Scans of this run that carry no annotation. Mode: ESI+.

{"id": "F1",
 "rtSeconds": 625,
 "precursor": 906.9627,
 "masses": [158.964, 226.950, 294.937, 352.909, 362.924, 431.899, 438.502, 498.902, 504.368, 515.967, 522.607, 566.894, 634.872, 702.865, 703.854, 770.849, 790.530, 827.816],
 "heights": [14, 100, 15, 10, 21, 10, 17, 11, 10, 11, 10, 23, 27, 10, 13, 17, 11, 11]}

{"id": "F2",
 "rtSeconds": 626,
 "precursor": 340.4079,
 "masses": [128.105, 241.180, 253.087, 296.951, 298.342, 299.160, 335.177, 338.341],
 "heights": [33, 37, 36, 38, 45, 34, 36, 100]}

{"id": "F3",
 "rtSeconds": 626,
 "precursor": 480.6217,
 "masses": [90.896, 125.056, 205.193, 242.290, 243.285, 276.881, 287.162, 344.142, 372.805, 419.220, 441.294, 456.900, 464.506, 465.372],
 "heights": [55, 80, 77, 64, 66, 62, 69, 78, 58, 64, 86, 56, 58, 100]}

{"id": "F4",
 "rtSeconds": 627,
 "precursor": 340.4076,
 "masses": [133.982, 163.141, 181.156, 218.846, 242.823, 301.184, 316.127, 323.711],
 "heights": [69, 100, 55, 62, 92, 68, 68, 71]}

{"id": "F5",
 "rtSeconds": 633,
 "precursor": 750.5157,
 "masses": [158.964, 215.142, 226.951, 252.870, 259.176, 294.947, 553.888, 683.424, 693.350, 702.885, 709.380, 710.377, 711.379, 712.373, 713.379, 718.241, 746.848, 747.843],
 "heights": [20, 10, 15, 10, 10, 10, 11, 12, 13, 11, 100, 58, 34, 20, 12, 11, 15, 15]}

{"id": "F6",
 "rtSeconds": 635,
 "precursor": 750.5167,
 "masses": [173.115, 186.118, 226.947, 304.176, 330.933, 393.246, 393.297, 494.560, 562.368, 591.389, 633.909, 693.351, 709.381, 710.381, 711.380, 712.382, 729.380, 750.510],
 "heights": [11, 11, 23, 11, 11, 10, 9, 14, 13, 11, 11, 12, 100, 66, 54, 15, 10, 12]}

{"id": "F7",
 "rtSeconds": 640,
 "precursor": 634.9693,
 "masses": [125.995, 158.963, 214.154, 226.795, 226.950, 231.189, 243.162, 284.261, 341.300, 362.927, 363.932, 430.909, 431.933, 439.271, 498.895, 534.362, 599.394, 633.412],
 "heights": [10, 42, 8, 10, 100, 8, 8, 7, 8, 49, 14, 42, 7, 8, 9, 7, 8, 8]}

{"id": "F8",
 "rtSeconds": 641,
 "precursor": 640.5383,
 "masses": [214.160, 226.951, 230.919, 301.231, 371.153, 412.870, 413.784, 439.246, 446.814, 462.126, 475.273, 541.446, 586.502, 626.217, 637.424, 637.956, 638.469, 638.978],
 "heights": [39, 91, 36, 49, 36, 39, 42, 39, 37, 36, 38, 40, 36, 47, 39, 39, 100, 96]}

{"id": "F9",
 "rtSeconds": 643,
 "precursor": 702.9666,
 "masses": [124.915, 158.963, 226.952, 246.150, 294.939, 362.931, 377.203, 430.914, 431.921, 432.839, 494.568, 498.857, 498.901, 499.904, 540.349, 566.883, 697.882, 701.386],
 "heights": [15, 56, 100, 12, 17, 27, 14, 96, 21, 13, 16, 15, 15, 13, 12, 13, 13, 13]}

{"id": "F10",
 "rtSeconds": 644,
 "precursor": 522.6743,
 "masses": [90.976, 184.887, 252.876, 254.876, 270.314, 271.323, 296.328, 318.865, 321.869, 335.899, 367.077, 368.971, 388.850, 392.653, 442.073, 488.333, 511.098, 520.586],
 "heights": [41, 92, 66, 42, 100, 86, 57, 62, 75, 45, 44, 43, 56, 40, 45, 57, 41, 73]}

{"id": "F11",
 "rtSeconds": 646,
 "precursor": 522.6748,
 "masses": [131.887, 184.893, 185.887, 270.314, 271.317, 279.071, 320.860, 385.172, 388.851, 389.848, 409.729, 437.499, 453.177, 457.342, 466.993, 488.840, 519.327, 520.582],
 "heights": [30, 63, 30, 81, 50, 29, 43, 40, 28, 34, 27, 36, 27, 32, 28, 30, 36, 100]}

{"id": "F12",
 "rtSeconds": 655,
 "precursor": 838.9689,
 "masses": [65.039, 158.966, 161.124, 175.138, 201.129, 226.952, 362.927, 430.910, 482.310, 498.901, 566.891, 634.874, 667.512, 702.867, 770.855, 805.799, 813.857, 827.549],
 "heights": [9, 14, 10, 9, 11, 100, 15, 18, 9, 15, 38, 17, 10, 21, 14, 10, 9, 10]}

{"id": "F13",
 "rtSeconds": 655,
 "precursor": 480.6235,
 "masses": [60.050, 102.091, 107.082, 108.910, 242.286, 248.091, 257.314, 280.914, 306.932, 312.074, 369.045, 380.023, 439.189, 442.284, 463.381, 463.531, 478.267, 478.420],
 "heights": [63, 86, 76, 81, 69, 88, 90, 78, 71, 78, 71, 69, 66, 66, 64, 100, 81, 75]}

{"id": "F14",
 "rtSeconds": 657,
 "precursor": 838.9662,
 "masses": [158.965, 226.952, 227.956, 353.252, 362.924, 430.913, 462.311, 466.290, 496.009, 498.912, 566.889, 567.888, 572.031, 634.879, 702.866, 706.636, 802.279, 827.286],
 "heights": [28, 100, 17, 13, 23, 46, 12, 12, 13, 12, 32, 25, 13, 34, 42, 15, 12, 12]}

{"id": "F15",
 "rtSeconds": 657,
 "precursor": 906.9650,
 "masses": [158.964, 187.128, 226.950, 227.952, 294.935, 362.360, 362.923, 404.905, 413.676, 430.913, 432.257, 498.903, 634.874, 671.781, 702.874, 770.844, 889.091, 904.907],
 "heights": [26, 8, 100, 15, 17, 10, 12, 10, 9, 28, 9, 14, 12, 9, 14, 12, 9, 9]}

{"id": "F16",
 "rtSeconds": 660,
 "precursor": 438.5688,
 "masses": [109.099, 147.124, 158.970, 214.254, 256.874, 300.770, 301.174, 327.257, 353.754, 357.032, 369.344, 371.166, 371.830, 372.165, 374.259, 389.167, 404.193, 432.465],
 "heights": [41, 43, 47, 50, 37, 35, 35, 47, 42, 37, 37, 100, 36, 45, 36, 37, 48, 45]}

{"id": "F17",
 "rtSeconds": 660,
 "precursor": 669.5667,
 "masses": [158.964, 226.952, 298.909, 311.290, 362.927, 363.929, 430.908, 431.926, 465.209, 498.897, 532.361, 537.451, 537.894, 541.384, 598.389, 600.167, 666.846, 666.987],
 "heights": [57, 100, 32, 33, 53, 30, 93, 43, 32, 48, 42, 29, 30, 28, 30, 31, 36, 59]}

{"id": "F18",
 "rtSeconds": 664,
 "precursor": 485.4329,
 "masses": [226.953, 285.932, 352.916, 395.670, 421.238, 438.456, 482.274, 482.306, 482.527, 483.267, 483.343, 483.522, 483.793],
 "heights": [58, 61, 56, 56, 72, 58, 65, 68, 100, 49, 42, 38, 86]}

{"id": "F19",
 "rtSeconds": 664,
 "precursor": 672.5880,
 "masses": [158.963, 226.952, 277.179, 340.164, 362.928, 430.918, 432.270, 445.291, 448.285, 527.323, 531.351, 583.400, 584.405, 640.450, 669.463, 669.965, 670.468, 670.971],
 "heights": [6, 9, 5, 5, 8, 6, 6, 8, 5, 5, 5, 7, 6, 8, 100, 98, 40, 21]}

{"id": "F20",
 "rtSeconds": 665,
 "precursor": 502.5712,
 "masses": [147.074, 158.960, 186.886, 226.926, 226.952, 226.977, 227.959, 230.936, 242.011, 252.879, 263.169, 301.087, 345.025, 411.042, 431.919, 439.136, 499.356, 500.520],
 "heights": [25, 24, 30, 34, 100, 24, 50, 29, 26, 42, 38, 38, 31, 24, 33, 34, 34, 38]}

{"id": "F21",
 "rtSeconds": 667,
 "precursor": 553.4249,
 "masses": [158.965, 226.958, 268.995, 298.335, 317.767, 385.150, 441.214, 442.226, 497.208, 497.280, 497.971, 498.279, 499.283, 499.664, 500.280, 550.593, 550.634, 551.356],
 "heights": [2, 3, 2, 2, 2, 3, 11, 2, 2, 100, 2, 30, 8, 2, 2, 2, 5, 5]}

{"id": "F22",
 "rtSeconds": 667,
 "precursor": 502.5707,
 "masses": [158.964, 167.014, 177.962, 184.888, 226.951, 227.961, 244.918, 252.875, 306.295, 320.866, 363.927, 388.852, 390.337, 453.347, 460.441, 467.319, 499.356, 500.518],
 "heights": [78, 35, 35, 88, 100, 94, 35, 42, 46, 58, 38, 50, 41, 35, 41, 64, 91, 79]}

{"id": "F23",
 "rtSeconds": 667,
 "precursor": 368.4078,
 "masses": [112.949, 184.206, 184.886, 254.879, 282.063, 282.314, 283.318, 284.316, 298.307, 301.174, 308.328, 309.329, 312.331, 325.327, 326.340, 327.348, 339.185, 366.398],
 "heights": [9, 7, 8, 7, 9, 100, 13, 6, 8, 8, 17, 9, 8, 8, 30, 20, 10, 13]}

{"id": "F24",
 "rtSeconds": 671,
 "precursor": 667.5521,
 "masses": [136.111, 138.033, 158.964, 226.954, 228.969, 258.164, 294.939, 301.215, 311.292, 317.172, 337.170, 362.926, 430.907, 430.965, 501.387, 508.567, 525.447, 603.550],
 "heights": [19, 20, 46, 47, 23, 23, 33, 21, 25, 19, 38, 100, 69, 21, 20, 19, 22, 22]}

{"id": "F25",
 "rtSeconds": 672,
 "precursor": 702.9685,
 "masses": [158.962, 226.951, 228.951, 294.933, 362.138, 362.925, 363.928, 430.912, 431.911, 432.919, 459.818, 498.902, 566.894, 597.892, 657.651, 669.467, 686.859, 698.982],
 "heights": [31, 100, 11, 17, 11, 67, 11, 86, 10, 12, 11, 48, 17, 11, 10, 15, 12, 15]}

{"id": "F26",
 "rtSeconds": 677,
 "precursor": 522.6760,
 "masses": [113.137, 216.931, 268.301, 270.314, 271.318, 277.146, 320.860, 385.170, 388.854, 480.515, 493.409, 520.583],
 "heights": [14, 29, 19, 100, 34, 15, 18, 23, 19, 34, 14, 56]}

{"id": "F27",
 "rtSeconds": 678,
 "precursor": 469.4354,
 "masses": [135.115, 184.971, 192.902, 197.981, 198.217, 200.950, 226.947, 233.915, 363.141, 381.974, 418.145, 427.277, 429.132, 466.318, 466.534, 467.303, 467.541, 467.831],
 "heights": [14, 18, 20, 18, 16, 53, 19, 16, 14, 15, 18, 13, 16, 25, 100, 19, 65, 15]}

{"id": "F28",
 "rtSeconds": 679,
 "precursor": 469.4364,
 "masses": [104.105, 226.954, 251.088, 252.873, 266.961, 266.983, 409.335, 420.786, 431.333, 453.779, 466.319, 466.495, 466.533, 466.817, 467.282, 467.376, 467.536, 467.817],
 "heights": [22, 19, 17, 23, 18, 17, 17, 16, 18, 17, 19, 20, 100, 18, 19, 17, 78, 21]}

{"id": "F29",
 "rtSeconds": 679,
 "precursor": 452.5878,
 "masses": [147.003, 218.915, 228.275, 272.982, 371.179, 383.061, 385.176, 386.177, 413.209, 450.404],
 "heights": [82, 80, 80, 98, 78, 93, 71, 67, 100, 89]}

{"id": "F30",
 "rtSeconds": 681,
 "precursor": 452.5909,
 "masses": [148.049, 187.067, 286.994, 334.183, 338.654, 364.937, 369.972, 383.067, 409.402, 413.268, 413.361, 436.488, 447.468, 449.371, 450.238, 450.749],
 "heights": [100, 62, 67, 55, 72, 55, 64, 61, 81, 62, 55, 62, 64, 56, 80, 62]}

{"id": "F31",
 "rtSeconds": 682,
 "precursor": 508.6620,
 "masses": [158.959, 198.197, 226.950, 239.912, 256.303, 270.316, 271.275, 344.412, 371.162, 438.273, 439.143, 441.862, 442.980, 453.795, 469.339, 504.505, 505.454, 506.564],
 "heights": [57, 49, 47, 50, 57, 100, 58, 48, 93, 54, 71, 51, 52, 77, 73, 53, 67, 100]}

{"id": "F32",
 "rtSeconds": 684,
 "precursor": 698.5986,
 "masses": [226.951, 243.165, 294.939, 362.927, 430.913, 473.914, 498.905, 566.887, 629.394, 634.880, 661.952, 677.787, 684.127, 696.014, 696.057, 696.109, 696.525, 696.643],
 "heights": [100, 16, 17, 55, 94, 17, 28, 21, 19, 16, 18, 16, 18, 32, 19, 25, 17, 18]}

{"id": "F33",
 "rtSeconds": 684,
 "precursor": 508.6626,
 "masses": [226.949, 243.283, 268.299, 270.317, 270.970, 299.095, 306.996, 348.185, 371.158, 371.205, 372.159, 439.137, 445.773, 504.308, 505.368, 505.439, 505.558, 505.811],
 "heights": [65, 53, 65, 52, 58, 66, 53, 62, 87, 61, 51, 54, 56, 76, 53, 53, 51, 100]}

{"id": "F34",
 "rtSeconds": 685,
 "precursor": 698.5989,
 "masses": [158.963, 215.823, 220.106, 226.952, 263.138, 362.927, 430.913, 462.856, 498.895, 566.888, 634.871, 676.111, 681.206, 686.633, 686.865, 687.071, 696.030, 696.470],
 "heights": [15, 9, 9, 100, 10, 21, 49, 8, 19, 31, 18, 9, 8, 11, 10, 9, 10, 23]}

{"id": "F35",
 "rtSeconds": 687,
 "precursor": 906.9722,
 "masses": [158.964, 226.952, 228.957, 309.182, 362.928, 381.006, 430.917, 446.160, 467.564, 472.892, 517.382, 543.245, 566.892, 578.364, 634.874, 702.860, 770.852, 853.588],
 "heights": [12, 100, 9, 9, 45, 9, 19, 10, 9, 9, 9, 12, 17, 9, 25, 13, 27, 11]}

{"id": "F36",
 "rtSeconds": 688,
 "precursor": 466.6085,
 "masses": [129.987, 135.049, 158.965, 214.253, 226.950, 242.282, 265.959, 270.318, 321.132, 362.917, 364.926, 406.260, 430.910, 446.392, 461.064, 463.781, 464.524, 464.750],
 "heights": [39, 44, 72, 38, 100, 54, 48, 69, 37, 40, 43, 39, 36, 42, 35, 48, 87, 41]}

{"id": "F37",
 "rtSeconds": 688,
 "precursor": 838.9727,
 "masses": [117.892, 158.964, 163.923, 226.951, 280.999, 294.936, 313.201, 362.931, 430.913, 498.914, 520.482, 566.889, 567.886, 634.883, 694.980, 702.859, 744.966, 781.134],
 "heights": [11, 11, 10, 100, 9, 14, 9, 15, 52, 12, 9, 31, 10, 18, 9, 35, 9, 9]}

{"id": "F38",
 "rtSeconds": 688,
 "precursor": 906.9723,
 "masses": [158.963, 197.076, 226.951, 294.938, 343.132, 362.924, 363.927, 430.918, 472.927, 498.900, 566.894, 594.394, 613.370, 634.877, 702.858, 703.855, 838.830, 904.738],
 "heights": [17, 9, 100, 15, 9, 40, 9, 14, 9, 12, 20, 9, 9, 31, 28, 9, 14, 11]}

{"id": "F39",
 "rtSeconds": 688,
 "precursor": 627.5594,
 "masses": [142.163, 210.983, 226.952, 284.992, 294.933, 309.270, 311.297, 328.876, 340.353, 352.904, 488.800, 488.884, 591.850, 593.870, 624.622, 624.666, 625.308, 625.629],
 "heights": [41, 47, 86, 40, 48, 40, 65, 42, 57, 71, 47, 41, 44, 46, 88, 100, 61, 63]}

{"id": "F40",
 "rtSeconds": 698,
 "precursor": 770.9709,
 "masses": [129.849, 158.967, 207.095, 226.952, 227.950, 294.940, 362.923, 400.177, 420.277, 430.912, 498.899, 525.822, 566.889, 591.392, 634.871, 754.247, 754.486, 768.509],
 "heights": [8, 16, 8, 100, 8, 19, 25, 8, 8, 31, 36, 9, 37, 8, 22, 11, 9, 9]}

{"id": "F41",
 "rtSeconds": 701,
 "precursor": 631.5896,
 "masses": [103.076, 156.953, 158.963, 226.950, 326.022, 357.155, 362.925, 430.914, 431.919, 437.155, 498.905, 565.334, 566.898, 598.390, 628.459, 628.763, 628.808, 629.470],
 "heights": [10, 10, 46, 100, 10, 9, 82, 76, 10, 9, 26, 10, 17, 9, 13, 9, 9, 17]}

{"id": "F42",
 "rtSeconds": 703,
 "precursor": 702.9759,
 "masses": [104.859, 158.964, 226.951, 245.174, 301.174, 326.952, 361.105, 362.925, 430.914, 431.916, 447.296, 495.268, 498.902, 566.884, 631.481, 632.494, 699.489, 701.404],
 "heights": [8, 26, 100, 8, 8, 8, 8, 27, 60, 12, 9, 10, 26, 19, 8, 11, 14, 27]}

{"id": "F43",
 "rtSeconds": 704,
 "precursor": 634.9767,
 "masses": [158.962, 200.958, 226.952, 238.915, 362.926, 363.928, 382.270, 430.915, 489.434, 498.901, 498.941, 520.560, 619.823, 631.413, 631.486, 632.440, 632.492, 633.412],
 "heights": [60, 10, 100, 11, 88, 13, 11, 58, 10, 20, 11, 9, 11, 13, 35, 14, 29, 26]}

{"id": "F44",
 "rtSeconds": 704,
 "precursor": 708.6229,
 "masses": [158.964, 186.124, 226.949, 362.930, 383.150, 430.910, 439.203, 495.265, 496.270, 551.326, 552.332, 607.386, 663.448, 664.455, 665.454, 705.493, 706.214, 706.473],
 "heights": [19, 18, 13, 16, 16, 12, 20, 74, 23, 32, 11, 18, 100, 37, 12, 14, 14, 12]}

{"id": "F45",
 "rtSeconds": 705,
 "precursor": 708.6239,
 "masses": [226.949, 417.292, 439.203, 440.205, 495.266, 496.267, 497.281, 551.330, 552.216, 552.334, 607.397, 608.402, 609.401, 663.455, 664.455, 665.458, 705.501, 706.642],
 "heights": [5, 5, 23, 5, 100, 27, 7, 45, 5, 21, 7, 7, 7, 57, 36, 11, 5, 5]}

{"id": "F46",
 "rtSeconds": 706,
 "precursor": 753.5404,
 "masses": [90.975, 94.068, 226.950, 265.176, 295.146, 447.918, 592.804, 657.422, 685.435, 686.437, 687.444, 694.362, 709.384, 710.382, 711.378, 712.395, 725.101, 751.512],
 "heights": [5, 5, 9, 5, 5, 7, 5, 5, 100, 62, 13, 6, 16, 14, 15, 7, 7, 5]}

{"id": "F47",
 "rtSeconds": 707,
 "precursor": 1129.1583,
 "masses": [226.877, 226.951, 294.934, 362.925, 393.731, 398.956, 404.916, 446.887, 447.896, 466.535, 467.539, 468.541, 514.803, 649.371, 685.446, 787.842, 842.583, 1100.798],
 "heights": [5, 27, 7, 6, 4, 5, 5, 5, 5, 100, 39, 8, 5, 5, 5, 6, 5, 5]}

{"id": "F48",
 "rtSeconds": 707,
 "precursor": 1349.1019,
 "masses": [226.952, 362.925, 430.910, 570.850, 634.886, 669.049, 685.434, 686.441, 687.438, 688.436, 703.480, 803.597, 910.546, 951.758, 1016.688, 1178.975, 1210.702, 1317.783],
 "heights": [13, 8, 7, 6, 5, 6, 100, 54, 18, 6, 6, 5, 5, 8, 5, 5, 5, 5]}

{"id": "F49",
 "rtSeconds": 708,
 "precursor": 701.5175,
 "masses": [158.964, 226.951, 362.925, 430.913, 431.916, 498.900, 505.318, 566.887, 583.413, 634.877, 663.465, 669.493, 686.438, 698.485, 698.989, 699.494, 699.579, 699.980],
 "heights": [37, 100, 55, 78, 12, 27, 9, 20, 9, 9, 11, 12, 10, 16, 23, 19, 9, 14]}

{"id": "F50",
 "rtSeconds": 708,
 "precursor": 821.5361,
 "masses": [60.046, 157.090, 161.105, 172.107, 226.951, 256.077, 309.212, 480.315, 488.844, 555.871, 593.336, 635.398, 685.436, 686.439, 687.443, 751.862, 753.423, 818.643],
 "heights": [9, 9, 9, 8, 27, 7, 8, 8, 8, 9, 8, 8, 100, 58, 15, 8, 7, 8]}

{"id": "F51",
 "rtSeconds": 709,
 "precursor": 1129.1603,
 "masses": [226.952, 302.985, 311.923, 328.875, 362.927, 463.353, 466.534, 467.536, 468.542, 469.536, 471.145, 566.898, 634.889, 685.434, 805.088, 853.211, 1059.720, 1060.050],
 "heights": [23, 4, 4, 5, 7, 4, 100, 40, 8, 7, 4, 9, 5, 6, 4, 4, 4, 6]}

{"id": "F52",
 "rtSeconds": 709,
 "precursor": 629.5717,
 "masses": [135.001, 214.159, 226.955, 259.130, 274.021, 286.926, 299.177, 319.219, 344.220, 349.374, 351.213, 362.927, 464.913, 559.523, 593.395, 598.388, 627.478, 627.576],
 "heights": [72, 90, 100, 96, 59, 62, 66, 62, 59, 70, 68, 73, 59, 66, 73, 76, 83, 75]}

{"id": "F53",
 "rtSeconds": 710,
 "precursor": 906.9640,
 "masses": [158.965, 191.129, 226.951, 245.101, 362.925, 430.915, 498.902, 503.242, 539.258, 566.890, 607.250, 625.272, 634.879, 702.868, 770.865, 771.842, 903.564, 904.569],
 "heights": [13, 9, 100, 15, 14, 16, 16, 11, 13, 21, 11, 12, 23, 25, 17, 11, 30, 19]}

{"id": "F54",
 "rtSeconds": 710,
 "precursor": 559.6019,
 "masses": [109.097, 122.031, 125.977, 184.887, 190.969, 218.928, 226.958, 230.159, 284.823, 286.905, 303.264, 352.905, 353.222, 364.944, 492.665, 525.332, 557.424, 557.877],
 "heights": [56, 67, 47, 55, 56, 47, 69, 46, 49, 50, 49, 100, 69, 47, 64, 47, 55, 47]}

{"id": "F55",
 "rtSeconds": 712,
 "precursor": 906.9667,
 "masses": [226.951, 245.121, 294.933, 362.926, 430.912, 498.898, 521.252, 537.241, 539.261, 565.247, 581.270, 625.263, 634.873, 702.864, 770.848, 817.608, 903.561, 904.566],
 "heights": [100, 12, 12, 43, 51, 22, 13, 11, 11, 16, 15, 26, 27, 26, 15, 11, 27, 59]}

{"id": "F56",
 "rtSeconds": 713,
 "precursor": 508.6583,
 "masses": [227.097, 228.101, 229.107, 256.303, 257.247, 305.901, 306.918, 357.231, 358.971, 362.929, 371.163, 375.866, 380.982, 409.342, 439.157, 440.195, 506.411, 506.565],
 "heights": [29, 49, 30, 83, 34, 57, 30, 31, 30, 31, 73, 30, 29, 31, 43, 31, 51, 100]}

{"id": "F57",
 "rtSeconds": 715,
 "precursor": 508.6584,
 "masses": [107.970, 132.968, 158.966, 174.938, 210.085, 226.950, 228.099, 230.102, 256.262, 305.046, 341.063, 371.157, 438.936, 441.315, 460.979, 491.412, 505.525, 506.391],
 "heights": [18, 29, 22, 21, 20, 21, 100, 21, 24, 19, 20, 39, 19, 19, 26, 18, 23, 30]}

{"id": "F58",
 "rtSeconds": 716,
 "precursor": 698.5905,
 "masses": [158.967, 226.952, 227.954, 362.269, 362.926, 407.267, 430.912, 434.407, 498.911, 566.891, 629.470, 631.482, 634.881, 669.968, 679.696, 679.831, 694.807, 696.688],
 "heights": [21, 100, 8, 10, 17, 9, 41, 8, 16, 50, 15, 8, 15, 8, 9, 8, 8, 11]}

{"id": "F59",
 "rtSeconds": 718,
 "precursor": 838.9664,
 "masses": [173.077, 226.951, 227.958, 243.157, 294.074, 294.936, 321.719, 362.922, 373.738, 430.911, 566.887, 567.887, 634.879, 636.889, 702.863, 770.856, 815.555, 828.207],
 "heights": [9, 100, 8, 6, 7, 7, 6, 17, 7, 16, 26, 8, 17, 7, 38, 9, 6, 6]}

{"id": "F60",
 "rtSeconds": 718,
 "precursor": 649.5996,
 "masses": [139.037, 181.041, 211.059, 226.952, 282.305, 283.320, 319.215, 379.920, 407.276, 427.266, 477.345, 507.375, 515.906, 541.016, 588.426, 628.426, 647.428, 647.546],
 "heights": [43, 43, 40, 100, 75, 55, 57, 39, 49, 39, 60, 61, 45, 40, 41, 47, 60, 48]}

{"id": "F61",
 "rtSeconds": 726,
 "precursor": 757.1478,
 "masses": [133.984, 158.965, 226.950, 250.173, 282.316, 289.195, 327.094, 430.926, 535.325, 566.886, 632.438, 686.674, 707.318, 727.511, 737.241, 754.561, 754.991, 755.577],
 "heights": [61, 100, 70, 62, 59, 58, 58, 63, 74, 95, 68, 61, 78, 61, 74, 79, 63, 62]}

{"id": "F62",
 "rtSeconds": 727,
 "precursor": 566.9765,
 "masses": [158.963, 202.064, 226.951, 255.284, 261.850, 272.202, 294.941, 362.927, 363.930, 430.916, 431.912, 498.912, 522.571, 530.520, 533.356, 548.576, 564.479, 565.408],
 "heights": [100, 8, 84, 10, 11, 9, 20, 99, 22, 52, 8, 9, 10, 11, 10, 12, 9, 8]}

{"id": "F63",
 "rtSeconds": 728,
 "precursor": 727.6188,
 "masses": [124.094, 158.964, 226.951, 388.934, 408.250, 422.903, 430.899, 488.319, 590.416, 602.594, 613.546, 683.679, 685.435, 686.438, 687.443, 688.453, 704.484, 725.811],
 "heights": [2, 2, 3, 3, 3, 2, 3, 3, 3, 2, 3, 2, 100, 60, 13, 4, 2, 4]}

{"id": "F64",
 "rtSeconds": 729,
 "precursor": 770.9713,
 "masses": [158.964, 178.070, 226.951, 227.950, 362.928, 430.913, 431.905, 498.898, 499.905, 566.884, 605.381, 634.876, 722.843, 742.143, 768.596, 768.761, 769.013, 769.287],
 "heights": [32, 8, 100, 8, 21, 24, 12, 54, 13, 33, 8, 20, 8, 8, 8, 11, 8, 9]}

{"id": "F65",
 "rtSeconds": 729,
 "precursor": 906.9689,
 "masses": [158.964, 167.129, 226.951, 245.100, 294.941, 362.928, 430.915, 440.169, 496.926, 498.902, 566.892, 625.264, 634.879, 702.861, 713.506, 770.856, 816.316, 838.835],
 "heights": [19, 7, 100, 7, 12, 32, 20, 9, 12, 21, 31, 7, 24, 27, 11, 16, 7, 10]}

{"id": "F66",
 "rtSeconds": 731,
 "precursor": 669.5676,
 "masses": [90.977, 151.037, 158.966, 186.032, 211.149, 216.921, 226.951, 245.997, 282.860, 294.945, 311.296, 363.247, 430.914, 431.911, 498.917, 553.811, 667.413, 667.803],
 "heights": [12, 10, 31, 10, 10, 10, 100, 10, 12, 10, 11, 10, 24, 10, 13, 10, 11, 10]}

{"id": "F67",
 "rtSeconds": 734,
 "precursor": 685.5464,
 "masses": [158.963, 190.902, 226.952, 302.211, 328.890, 431.919, 485.059, 498.907, 523.405, 559.198, 615.589, 620.540, 652.408, 657.618, 681.553, 681.714, 683.426, 683.554],
 "heights": [70, 38, 100, 37, 35, 40, 38, 41, 46, 37, 46, 37, 39, 37, 65, 41, 40, 44]}

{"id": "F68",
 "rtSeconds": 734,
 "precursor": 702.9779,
 "masses": [158.963, 221.140, 226.952, 291.192, 362.928, 363.921, 430.914, 431.915, 432.922, 493.761, 495.284, 498.900, 566.889, 604.898, 634.879, 698.840, 699.092, 699.485],
 "heights": [42, 7, 100, 7, 28, 7, 65, 11, 11, 8, 7, 22, 25, 7, 9, 9, 8, 10]}

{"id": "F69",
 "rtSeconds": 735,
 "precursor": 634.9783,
 "masses": [90.981, 158.964, 226.950, 362.926, 430.912, 431.917, 459.322, 466.540, 498.904, 499.907, 553.313, 566.885, 598.407, 598.879, 618.436, 632.492, 633.418, 633.456],
 "heights": [7, 45, 100, 63, 64, 12, 8, 7, 29, 10, 7, 11, 7, 8, 7, 7, 13, 12]}

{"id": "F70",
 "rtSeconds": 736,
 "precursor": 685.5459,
 "masses": [90.985, 201.085, 206.090, 226.951, 242.939, 294.939, 352.943, 367.897, 403.244, 447.887, 519.947, 566.888, 584.395, 657.823, 681.549, 681.787, 683.445, 683.558],
 "heights": [30, 31, 33, 75, 34, 31, 30, 39, 45, 31, 34, 31, 33, 33, 31, 33, 100, 52]}

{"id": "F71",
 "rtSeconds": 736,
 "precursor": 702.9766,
 "masses": [158.964, 226.950, 226.990, 235.015, 291.192, 294.943, 362.923, 430.913, 430.981, 431.913, 498.903, 566.885, 569.332, 605.383, 687.113, 698.977, 699.486, 700.524],
 "heights": [53, 100, 8, 9, 11, 19, 30, 90, 8, 10, 25, 11, 8, 8, 10, 8, 10, 8]}

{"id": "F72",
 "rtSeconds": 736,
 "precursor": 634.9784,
 "masses": [90.973, 158.964, 226.950, 227.957, 228.954, 254.276, 294.935, 310.345, 362.927, 364.930, 371.152, 430.914, 494.553, 498.901, 566.901, 632.445, 632.484, 633.419],
 "heights": [11, 45, 100, 10, 8, 11, 17, 10, 86, 13, 8, 63, 8, 19, 12, 11, 17, 41]}

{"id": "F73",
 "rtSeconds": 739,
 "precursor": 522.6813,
 "masses": [158.967, 179.072, 182.889, 184.892, 224.234, 226.952, 232.912, 270.315, 271.311, 339.969, 353.780, 415.224, 456.844, 471.712, 488.843, 514.854, 518.513, 520.582],
 "heights": [18, 19, 17, 23, 17, 28, 16, 48, 31, 17, 16, 17, 20, 15, 16, 15, 16, 100]}

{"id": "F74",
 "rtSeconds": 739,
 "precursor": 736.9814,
 "masses": [158.963, 226.950, 242.916, 294.941, 349.233, 352.924, 362.926, 430.917, 431.916, 432.912, 495.566, 498.897, 566.893, 634.872, 666.891, 707.466, 733.552, 735.141],
 "heights": [24, 100, 10, 15, 9, 11, 20, 29, 16, 12, 11, 18, 22, 12, 10, 11, 14, 10]}

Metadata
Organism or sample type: Cyanobacteria
MS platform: maXis
Preparation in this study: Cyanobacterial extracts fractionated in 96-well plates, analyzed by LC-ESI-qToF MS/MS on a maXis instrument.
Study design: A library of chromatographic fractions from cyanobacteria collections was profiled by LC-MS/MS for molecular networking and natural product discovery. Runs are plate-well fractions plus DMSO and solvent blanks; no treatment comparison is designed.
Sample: method: LC-ESI-qToF MS/MS, maXis
Project: Cyanobacteria
